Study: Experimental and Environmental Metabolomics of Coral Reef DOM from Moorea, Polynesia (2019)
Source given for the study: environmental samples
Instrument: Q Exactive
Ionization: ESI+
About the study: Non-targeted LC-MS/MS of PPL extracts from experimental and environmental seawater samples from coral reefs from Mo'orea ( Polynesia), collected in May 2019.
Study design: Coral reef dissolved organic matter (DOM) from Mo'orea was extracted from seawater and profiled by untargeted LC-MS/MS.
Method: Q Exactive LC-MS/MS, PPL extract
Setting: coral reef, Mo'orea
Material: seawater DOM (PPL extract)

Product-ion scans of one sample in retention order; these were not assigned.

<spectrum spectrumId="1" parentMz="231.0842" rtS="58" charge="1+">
<x>79.0544 83.0496 84.0447 86.0967 95.0494 97.0283 109.0649 110.0603 111.0442 112.0758 114.0553 123.0918 125.0599 126.0554 128.0708 157.1006 171.0789 172.0974 199.0581 213.0683 213.1237 231.0841</x>
<relInt>0.02 0.02 0.02 0.02 0.02 0.02 0.02 0.02 0.03 0.02 0.02 0.02 0.02 0.02 0.02 0.02 0.02 0.02 0.04 0.04 0.04 1.00</relInt>
</spectrum>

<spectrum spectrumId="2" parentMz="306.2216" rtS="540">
<x>85.1014 109.1013 111.0439 119.0857 135.0806 137.0962 143.0704 161.0810 163.0755 165.0921 169.1225 180.1383 197.1190 229.1443 271.1353 289.1802 306.2221</x>
<relInt>0.01 0.01 0.01 0.01 0.01 0.01 0.01 0.01 0.01 0.01 0.01 0.01 0.01 0.01 0.01 0.01 1.00</relInt>
</spectrum>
